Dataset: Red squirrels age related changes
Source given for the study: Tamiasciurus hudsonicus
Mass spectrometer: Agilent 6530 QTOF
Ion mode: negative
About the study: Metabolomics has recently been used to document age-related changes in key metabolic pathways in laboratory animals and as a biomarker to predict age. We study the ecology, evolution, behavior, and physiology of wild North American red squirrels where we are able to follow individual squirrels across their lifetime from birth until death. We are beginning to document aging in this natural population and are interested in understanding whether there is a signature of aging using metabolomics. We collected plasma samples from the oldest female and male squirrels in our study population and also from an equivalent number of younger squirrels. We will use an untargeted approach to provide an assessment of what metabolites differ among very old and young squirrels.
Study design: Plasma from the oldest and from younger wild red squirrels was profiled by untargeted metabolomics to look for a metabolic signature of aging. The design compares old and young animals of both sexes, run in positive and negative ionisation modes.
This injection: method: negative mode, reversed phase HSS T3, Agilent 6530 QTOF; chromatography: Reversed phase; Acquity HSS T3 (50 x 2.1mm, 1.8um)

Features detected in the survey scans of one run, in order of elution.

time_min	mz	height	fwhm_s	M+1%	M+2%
23.66	849.493	2.4e3	4	69	-
23.66	845.486	2.1e3	4	-	-
23.66	805.487	2.0e3	3	-	-
23.67	484.251	6.4e3	4	35	14
23.67	855.516	5.9e3	4	50	-
23.67	777.494	5.1e3	4	-	-
23.67	742.547	3.9e3	3	51	21
23.67	379.282	2.9e3	3	-	-
23.67	923.505	2.5e3	4	-	-
23.67	440.222	2.3e3	4	-	-
23.67	498.230	2.0e3	2	-	-
23.67	732.523	2.0e3	4	-	-
23.67	779.496	1.9e3	5	58	-
23.67	917.482	1.7e3	5	63	-
23.67	459.229	2.2e3	4	-	-
23.67	701.490	1.7e3	4	-	-
23.68	828.568	1.6e3	5	55	-
23.69	102.946	1.6e3	17	-	-
23.70	531.441	3.1e3	16	-	-
23.70	362.945	2.5e3	15	-	-
23.71	387.326	2.0e3	3	-	-
23.71	652.459	2.0e3	4	-	-
23.71	597.451	1.7e3	6	-	-
23.71	939.584	1.4e3	6	-	-
23.71	954.547	1.4e3	4	-	-
23.72	348.944	1.5e3	6	-	-
23.72	872.600	1.0e4	4	46	17
23.72	722.504	2.9e3	3	46	-
23.72	940.584	2.5e3	4	45	-
23.73	337.311	5.6e3	3	29	-
23.73	704.437	2.3e3	11	57	33
23.73	510.269	2.2e3	3	47	-
23.73	863.562	1.9e3	11	66	-
23.74	762.568	1.7e3	4	67	-
23.74	599.465	1.5e3	9	-	-
23.75	881.526	8.5e3	5	45	17
23.75	742.539	3.5e3	4	50	-
23.75	730.550	2.5e3	3	53	20
23.75	949.513	2.4e3	6	56	-
23.75	679.414	1.5e3	15	55	49
23.76	803.511	5.3e3	5	55	45
23.76	782.536	3.6e3	4	47	23
23.76	875.508	3.0e3	5	59	24
23.76	657.498	2.9e3	3	45	-
23.76	943.499	1.8e3	6	56	-
23.76	806.526	1.8e3	4	-	-
23.77	701.501	4.2e3	4	-	-
23.77	831.497	2.5e3	4	71	-
23.77	875.514	2.5e3	7	69	28
23.77	685.524	1.8e3	4	48	-
23.77	842.560	1.6e3	5	46	-
23.78	860.608	9.1e3	3	-	-
23.78	790.539	3.5e3	7	63	-
23.78	862.575	3.2e3	3	-	-
23.78	691.473	2.3e3	13	51	62
23.79	974.605	7.1e3	3	54	21
23.79	351.326	1.7e3	8	24	-
23.80	818.555	4.8e3	4	59	20
23.80	964.577	1.7e3	4	65	53
23.81	653.500	1.1e4	6	45	12
23.81	766.545	4.3e3	7	44	-
23.81	621.437	3.8e3	4	36	-
23.81	765.573	2.9e3	4	-	-
23.82	684.407	1.0e4	9	53	-
23.82	579.444	7.3e3	4	42	12
23.82	698.386	3.2e3	9	64	-
23.82	659.386	3.0e3	8	-	-
23.82	611.410	2.7e3	3	42	44
23.82	647.426	1.9e3	10	-	-
23.82	595.488	1.8e3	5	41	-
23.82	760.558	9.8e3	4	48	15
23.82	750.530	9.6e3	4	46	44
23.82	748.519	3.5e3	3	47	-
23.82	829.387	1.5e3	5	62	-
23.82	682.398	1.4e3	18	-	-
23.83	721.549	4.0e3	4	51	-
23.83	862.555	2.7e3	5	-	-
23.83	714.553	2.6e3	5	-	-
23.84	871.588	5.9e3	4	-	-
23.84	595.290	5.6e3	33	35	-
23.86	822.530	4.0e3	4	55	-
23.86	937.513	2.0e3	5	-	-
23.86	677.490	1.4e3	11	-	-
23.87	763.560	6.0e3	4	51	-
23.87	869.526	4.5e3	4	-	-
23.87	859.507	2.3e3	4	-	-
23.87	792.532	2.0e3	3	-	-
23.87	439.379	4.0e3	4	34	-
23.87	791.517	3.9e3	4	-	-
23.87	831.546	1.8e3	2	53	-
23.87	487.306	1.5e3	28	27	-
23.88	771.566	8.3e3	5	49	14
23.88	363.326	2.0e3	4	28	-
23.88	102.947	2.0e3	10	-	-
23.89	134.892	3.4e3	15	-	-
23.90	446.377	8.2e3	4	34	6
23.90	248.961	4.3e3	47	-	-
23.90	839.550	2.4e3	5	53	-
23.91	679.515	8.3e3	6	44	14
23.91	672.482	1.9e3	4	-	-
23.91	153.869	1.6e3	15	-	-
23.92	144.923	9.8e3	16	18	-
23.92	163.898	5.1e3	13	-	-
23.92	119.908	4.2e3	12	11	36
23.92	866.518	3.4e3	4	53	-
23.92	327.185	2.7e3	16	-	-
23.92	788.503	2.5e3	5	40	-
23.92	934.507	1.7e3	3	54	-
23.93	132.868	2.6e3	61	-	-
23.95	842.518	8.0e3	4	48	-
23.95	544.450	7.0e3	4	41	41
23.95	764.503	6.3e3	4	54	-
23.95	554.479	4.9e3	4	-	-
23.95	910.505	3.3e3	4	54	-
23.95	978.491	1.6e3	6	66	-
23.95	844.546	1.5e3	4	-	-
23.96	174.956	4.2e3	49	-	-
23.96	766.517	3.5e3	4	-	-
23.96	900.480	1.7e3	4	54	-
23.96	180.973	1.5e3	19	-	-
23.97	830.509	6.1e3	4	55	52
23.97	812.549	5.6e3	4	53	-
23.97	848.546	4.8e3	9	53	21
23.97	348.947	2.0e3	11	-	-
23.97	377.341	1.7e3	5	35	-
23.97	428.187	1.7e3	16	46	-
23.97	281.247	1.5e3	10	-	-
23.98	759.566	5.5e3	4	51	20
23.98	207.923	2.5e3	11	-	-
23.99	481.330	2.7e3	12	45	48
23.99	203.972	2.1e3	10	-	-
23.99	138.894	1.5e3	8	-	-
24.00	136.893	3.1e3	16	-	-
24.00	146.924	3.1e3	18	17	-
24.00	693.487	2.3e3	8	56	55
24.00	393.171	2.0e3	12	-	-
24.00	827.551	1.6e3	6	-	-
24.00	164.926	1.6e3	18	-	-
24.00	533.458	1.6e3	12	41	-
24.00	352.916	1.5e3	10	36	39
24.00	160.841	1.5e3	11	-	-
24.01	555.443	2.7e3	5	51	-
24.02	362.946	3.6e3	14	-	-
24.02	560.475	2.8e3	18	-	-
24.02	479.284	2.3e3	12	-	-
24.02	892.532	5.3e3	4	50	23
24.02	814.518	4.3e3	4	-	-
24.02	960.517	2.4e3	4	49	-
24.02	165.896	1.8e3	15	-	-
24.02	348.951	1.8e3	5	-	-
24.02	817.532	1.5e3	5	-	-
24.03	173.959	4.3e3	17	-	-
24.03	686.419	2.8e3	5	-	-
24.03	882.510	1.5e3	7	-	-
24.04	559.473	6.9e3	7	-	-
24.04	231.931	2.8e3	17	-	-
24.04	936.518	2.4e3	4	-	-
24.04	898.564	1.8e3	2	69	-
24.04	762.540	1.6e3	5	-	-
24.05	868.533	6.6e3	3	48	-
24.05	883.538	5.8e3	4	48	-
24.05	790.520	5.7e3	3	49	-
24.05	873.514	2.0e3	4	-	-
24.05	951.523	1.9e3	4	56	-
24.06	805.527	4.1e3	4	54	58
24.06	570.466	3.5e3	3	38	39
24.06	877.526	2.5e3	8	51	-
24.06	571.465	1.6e3	4	-	-
24.06	820.558	1.5e3	6	65	-
24.06	677.498	1.5e3	8	45	-
24.07	703.516	4.1e3	8	-	-
24.07	729.533	1.7e3	4	-	-
24.07	663.396	1.7e3	6	34	28
24.07	662.404	1.6e3	3	-	-
24.09	770.577	1.7e3	5	56	-
24.11	687.543	2.8e3	6	-	-
24.12	661.396	3.8e3	6	46	-
24.12	659.385	1.9e3	12	-	-
24.12	736.496	3.4e3	3	-	-
24.12	874.556	3.1e3	6	55	23
24.12	786.510	2.1e3	4	41	-
24.12	705.531	1.8e3	9	51	-
24.12	729.529	1.7e3	3	52	-
24.12	827.554	1.6e3	4	-	-
24.13	857.520	6.6e3	31	64	-
24.13	814.522	5.2e3	4	-	-
24.13	892.534	4.8e3	4	52	-
24.14	704.518	2.0e3	10	-	-
24.14	712.493	1.7e3	4	56	-
24.15	812.544	6.1e3	4	51	-
24.15	600.520	2.8e3	5	41	14
24.15	526.297	2.7e3	3	-	-
24.15	482.273	1.5e3	4	-	-
24.16	353.342	6.1e3	4	24	-
24.16	790.528	5.3e3	6	-	-
24.16	868.532	4.6e3	6	56	24
24.16	936.514	1.8e3	5	60	32
24.17	788.975	8.9e3	17	-	-
24.17	918.547	7.8e3	4	56	20
24.17	986.532	2.2e3	4	64	-
24.17	163.899	1.7e3	4	-	-
24.17	840.533	6.2e3	4	62	56
24.17	479.284	1.7e3	16	43	-
24.17	908.519	1.7e3	4	-	-
24.18	762.510	3.7e3	6	60	-
24.18	598.505	2.7e3	4	48	-
24.18	856.534	2.5e3	4	-	-
24.18	778.521	1.8e3	5	50	53
24.19	491.359	7.8e3	7	39	17
24.19	173.958	4.7e3	17	-	-
24.19	789.979	1.7e3	15	-	-
24.20	568.495	5.3e3	4	45	-
24.20	339.326	5.2e3	3	26	-
24.20	512.281	1.8e3	3	-	-
24.20	887.549	1.6e3	15	-	-
24.21	962.535	3.5e3	6	57	-
24.21	884.522	3.1e3	7	-	-
24.21	407.313	1.7e3	3	-	-
24.22	738.510	8.6e3	3	51	-
24.22	661.394	2.0e3	6	-	-
24.22	956.518	1.6e3	6	56	-
24.22	758.576	1.5e3	4	57	-
24.22	685.526	1.7e3	3	-	-
24.22	391.355	1.6e3	8	30	-
24.24	859.525	2.2e3	13	41	-
24.24	327.183	2.1e3	9	-	-
24.25	909.555	3.5e3	4	43	26
24.25	831.541	2.4e3	5	65	-
24.25	136.895	1.6e3	12	-	-
24.26	132.868	2.3e3	18	-	-
24.27	144.923	5.9e3	17	-	-
24.27	119.908	2.5e3	5	-	-
24.27	163.898	3.2e3	6	-	-
24.27	362.946	3.1e3	12	30	12
24.27	538.298	3.0e3	4	-	-
24.27	231.931	2.6e3	17	-	-
24.27	838.559	2.2e3	4	48	-
24.27	539.299	2.0e3	3	-	-
24.27	327.185	1.9e3	19	-	-
24.27	862.543	1.7e3	5	-	-
24.27	277.144	1.6e3	23	-	-
24.28	365.343	7.5e3	4	25	-
24.28	912.520	4.5e3	3	53	22
24.28	433.331	1.6e3	5	22	-
24.28	159.947	1.5e3	17	-	-
24.28	906.511	1.5e3	3	62	-
24.28	902.496	1.5e3	3	-	-
24.29	835.519	2.1e3	4	83	-
24.29	348.950	1.7e3	7	-	-
24.29	684.410	1.5e3	6	-	-
24.30	740.548	2.1e3	5	-	-
24.31	817.561	5.1e3	3	55	25
24.31	814.560	3.0e3	7	-	-
24.31	681.529	2.9e3	4	44	-
24.31	688.488	1.9e3	4	39	-
24.31	741.550	1.9e3	4	-	-
24.32	579.442	1.7e3	11	46	-
24.32	698.912	1.6e3	26	-	-
24.32	986.536	2.6e3	5	63	-
24.32	980.513	1.8e3	7	62	-
24.33	611.524	2.1e3	8	-	-
24.35	908.520	2.7e3	5	-	-
24.35	134.866	2.6e3	16	-	-
24.35	203.972	2.0e3	17	-	-
24.35	876.573	1.9e3	8	-	-
24.35	936.507	1.5e3	5	57	30
24.35	910.512	1.5e3	3	-	-
24.36	761.582	9.4e3	3	-	-
24.36	830.502	3.3e3	3	49	-
24.36	799.596	1.7e3	4	-	-
24.37	962.537	1.8e3	3	57	-
24.38	770.516	3.3e3	7	51	21
24.38	884.528	1.6e3	4	-	-
24.39	912.505	1.6e3	3	64	-
24.40	661.392	3.1e3	10	38	-
24.41	663.408	2.2e3	10	-	-
24.42	659.384	2.9e3	9	-	-
24.42	696.497	2.6e3	5	52	-
24.42	708.499	2.2e3	4	53	-
24.42	637.539	1.6e3	10	51	-
24.43	557.457	8.0e3	13	46	-
24.44	561.488	4.3e3	8	-	-
24.44	743.545	1.4e3	6	-	-
24.46	367.357	1.6e3	4	-	-
24.48	888.513	1.9e3	10	-	-
24.49	572.481	1.1e4	4	51	46
24.49	772.593	4.7e3	4	63	-
24.49	876.577	3.4e3	6	57	22
24.49	834.525	3.0e3	15	-	-
24.49	722.659	1.9e3	8	50	-
24.49	782.499	1.5e3	3	37	-
24.52	231.932	2.4e3	10	-	-
24.52	860.523	1.9e3	6	-	-
24.52	938.531	2.5e3	5	51	-
24.54	842.548	1.0e4	5	54	47
24.54	920.564	9.6e3	4	51	21
24.54	988.549	1.6e3	5	75	-
24.55	362.946	1.9e3	9	33	-
24.57	790.557	7.4e3	5	53	-
24.57	203.973	1.7e3	9	-	-
24.57	173.926	7.0e3	31	-	-
24.58	129.936	6.5e3	31	-	-
24.61	834.551	4.4e3	4	47	-
24.61	147.927	1.6e3	12	-	-
24.61	836.576	1.4e3	9	-	-
24.62	964.551	2.7e3	7	59	27
24.62	888.537	1.8e3	6	-	-
24.62	163.897	1.6e3	10	-	-
24.62	958.532	1.6e3	6	69	23
24.62	159.948	1.4e3	12	-	-
24.62	841.583	2.1e3	4	-	-
24.64	843.581	3.5e3	3	-	-
24.67	815.511	4.1e3	5	-	-
24.67	473.399	3.3e3	4	31	-
24.67	914.522	2.2e3	9	61	-
24.67	798.606	8.5e3	3	56	-
24.67	598.499	5.4e3	4	46	42
24.67	661.400	5.1e3	3	49	-
24.67	653.303	4.7e3	7	39	-
24.67	894.447	3.2e3	3	71	-
24.67	543.293	3.1e3	6	-	-
24.67	541.305	3.0e3	3	-	-
24.67	557.457	2.8e3	6	-	-
24.67	788.541	2.3e3	3	-	-
24.67	148.928	2.1e3	5	-	-
24.67	607.458	1.5e3	3	-	-
24.67	672.498	1.5e3	3	-	-
24.68	393.374	8.3e3	3	24	-
24.68	931.725	7.0e3	4	61	28
24.68	663.412	6.8e3	3	40	47
24.68	146.926	6.0e3	5	-	-
24.68	738.513	5.0e3	5	63	-
24.68	192.928	4.9e3	4	-	-
24.68	255.233	4.4e3	4	18	-
24.68	461.361	4.3e3	3	-	-
24.68	714.516	3.7e3	4	-	-
24.68	808.523	3.6e3	4	56	-
24.68	657.474	3.4e3	4	-	-
24.68	102.935	3.2e3	6	-	-
24.68	562.296	3.2e3	6	45	-
24.68	659.388	3.1e3	3	39	-
24.68	495.318	2.7e3	5	39	-
24.68	566.285	2.6e3	3	38	-
24.68	512.282	2.6e3	6	-	-
24.68	132.940	2.4e3	8	-	-
24.68	715.541	2.2e3	3	-	-
24.68	797.550	2.1e3	5	-	-
24.68	691.533	2.1e3	6	43	-
24.68	391.289	2.1e3	7	-	-
24.68	194.925	2.0e3	3	-	-
24.68	530.276	1.9e3	6	-	-
24.68	403.164	1.9e3	3	-	-
24.68	639.418	1.9e3	4	-	-
24.68	221.946	1.9e3	7	-	-
24.68	911.572	1.8e3	5	-	-
24.68	431.192	1.8e3	3	-	-
24.68	716.528	1.8e3	6	-	-
24.68	758.564	1.8e3	5	-	-
24.68	343.995	1.7e3	5	-	-
24.68	916.621	1.7e3	4	58	-
24.68	190.928	1.7e3	5	-	-
24.68	710.513	1.6e3	5	63	-
24.68	658.493	1.6e3	4	-	-
24.69	728.528	7.1e3	4	55	26
24.69	800.547	6.7e3	4	55	-
24.69	542.291	5.1e3	7	-	-
24.69	571.291	4.6e3	5	34	-
24.69	762.534	3.3e3	6	56	-
24.69	283.264	3.3e3	4	26	-
24.69	110.976	3.0e3	5	-	-
24.69	422.231	2.9e3	7	-	-
24.69	789.555	2.8e3	4	-	-
24.69	179.055	2.8e3	6	-	-
24.69	596.523	2.7e3	4	-	-
24.69	281.248	2.4e3	4	-	-
24.69	794.563	2.2e3	3	59	-
24.69	351.252	2.0e3	4	-	-
24.69	769.555	2.0e3	3	-	-
24.69	113.082	1.9e3	6	-	-
24.69	279.233	1.9e3	3	-	-
24.69	583.473	1.9e3	7	-	-
24.69	411.243	1.8e3	6	-	-
24.69	806.560	1.7e3	7	-	-
24.69	674.513	1.7e3	4	-	-
24.69	782.548	1.6e3	3	-	-
24.69	914.713	1.5e3	5	-	-
24.70	277.145	6.4e3	5	23	-
24.70	832.525	5.8e3	4	-	-
24.70	119.036	4.6e3	8	-	-
24.70	487.288	2.7e3	4	-	-
24.70	323.221	2.6e3	4	-	-
24.70	621.306	2.5e3	5	41	-
24.70	760.536	2.5e3	5	70	-
24.70	337.205	2.4e3	5	22	-
24.70	488.281	2.4e3	6	-	-
24.70	113.989	1.7e3	6	-	-
24.70	531.272	1.6e3	6	-	-
24.70	756.551	1.6e3	7	-	-
24.70	293.177	1.5e3	4	-	-
24.70	340.204	1.5e3	7	-	-
